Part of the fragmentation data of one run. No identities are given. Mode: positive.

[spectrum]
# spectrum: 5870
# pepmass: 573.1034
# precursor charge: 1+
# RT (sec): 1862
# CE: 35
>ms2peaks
271.2695;22.8%
395.1171;24.5%
396.1754;5.0%
419.1591;25.2%
420.2266;13.9%
421.1669;100.0%
422.2343;22.3%
423.1699;13.1%
445.1213;19.8%
446.3438;12.6%
447.1035;56.3%
448.1203;16.1%
449.1577;9.3%
553.1301;4.3%
555.1691;6.3%
571.1536;41.9%

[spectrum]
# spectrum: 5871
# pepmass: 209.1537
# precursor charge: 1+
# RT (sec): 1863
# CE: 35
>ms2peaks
109.0392;45.1%
123.0820;9.5%
135.0940;16.6%
153.0134;19.1%
173.1780;7.1%
191.1719;100.0%
193.0050;38.1%

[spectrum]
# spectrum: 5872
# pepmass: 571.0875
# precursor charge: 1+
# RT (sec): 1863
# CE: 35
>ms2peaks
287.1583;9.3%
393.0836;4.2%
419.1608;100.0%
420.1208;20.5%
445.1385;79.0%
446.1560;21.6%
497.1892;4.0%
553.0694;19.6%
554.0677;5.7%

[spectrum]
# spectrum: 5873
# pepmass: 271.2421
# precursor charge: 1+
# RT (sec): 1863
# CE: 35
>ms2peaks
81.0553;4.3%
95.1306;13.9%
105.0779;8.9%
107.1331;8.8%
119.0499;16.5%
121.0903;19.7%
123.1247;13.7%
125.0973;6.1%
133.1503;12.9%
135.1686;21.1%
145.1129;5.7%
147.1813;15.9%
149.1414;22.7%
159.1186;5.8%
161.2029;42.3%
163.2018;20.4%
173.1851;12.1%
175.1679;54.7%
177.1439;15.2%
187.1784;23.0%
189.1622;20.4%
215.1690;100.0%
229.1853;54.6%
243.1425;22.3%
253.0943;8.6%

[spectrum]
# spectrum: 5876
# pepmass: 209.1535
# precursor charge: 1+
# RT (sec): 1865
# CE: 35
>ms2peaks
109.0416;35.0%
135.1078;13.8%
152.9492;11.4%
173.0875;5.7%
191.1712;100.0%
193.0716;7.5%

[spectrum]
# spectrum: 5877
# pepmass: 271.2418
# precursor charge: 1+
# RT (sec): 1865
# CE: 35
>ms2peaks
93.0468;5.3%
95.0777;15.3%
105.1013;8.0%
109.0495;36.7%
119.0383;17.2%
121.1616;19.1%
123.1018;11.9%
125.1229;4.5%
133.1251;13.7%
135.0987;20.5%
145.1075;5.5%
147.0908;18.2%
149.1962;22.4%
159.1808;5.7%
161.2093;38.8%
163.1575;17.4%
173.2249;11.8%
175.1117;47.4%
177.1944;14.3%
187.2098;22.1%
189.2308;16.6%
201.1510;44.1%
215.1581;100.0%
229.2273;54.8%
243.0876;21.5%
253.1793;8.8%

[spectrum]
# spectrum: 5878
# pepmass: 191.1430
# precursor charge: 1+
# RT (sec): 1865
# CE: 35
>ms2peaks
95.0505;5.4%
107.0358;5.4%
109.1320;50.5%
121.1417;18.3%
131.1300;11.6%
135.0406;46.0%
145.0817;6.1%
147.1124;17.0%
149.1221;22.8%
173.1708;100.0%

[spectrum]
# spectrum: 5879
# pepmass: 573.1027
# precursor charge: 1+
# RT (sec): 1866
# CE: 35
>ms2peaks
271.2416;18.3%
395.1667;24.8%
419.1040;4.4%
420.3155;10.1%
421.1895;100.0%
422.1787;6.8%
446.0947;5.3%
447.1463;61.2%
448.2042;5.0%
555.0968;7.6%

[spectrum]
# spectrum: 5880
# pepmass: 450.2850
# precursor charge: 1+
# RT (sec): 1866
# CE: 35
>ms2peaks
432.2131;100.0%

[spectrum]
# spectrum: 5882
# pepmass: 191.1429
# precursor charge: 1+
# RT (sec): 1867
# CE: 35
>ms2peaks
70.9820;4.9%
85.0943;4.9%
95.1342;5.3%
107.0755;7.8%
109.0436;75.9%
121.0567;25.0%
123.1027;12.3%
131.0605;12.1%
133.1655;10.0%
135.0783;46.5%
145.1714;4.5%
147.0582;16.7%
149.1310;21.7%
163.1988;5.6%
173.1448;100.0%
174.1402;10.8%

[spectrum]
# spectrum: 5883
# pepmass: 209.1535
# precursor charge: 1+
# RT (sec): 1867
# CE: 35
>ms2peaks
109.0296;44.3%
123.0784;9.1%
135.1805;15.6%
153.0083;19.2%
173.1458;7.7%
191.1573;100.0%
193.0504;25.0%

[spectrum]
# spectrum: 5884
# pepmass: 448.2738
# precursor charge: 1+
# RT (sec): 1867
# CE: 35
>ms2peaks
432.2400;100.0%

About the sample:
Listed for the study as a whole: Physcomitrium patens, blank sample
Instrument: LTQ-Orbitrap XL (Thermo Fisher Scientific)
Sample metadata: strain: Gransden; tissue: gametophore; treatment: 18O treatment; organism: Physcomitrium patens
Study: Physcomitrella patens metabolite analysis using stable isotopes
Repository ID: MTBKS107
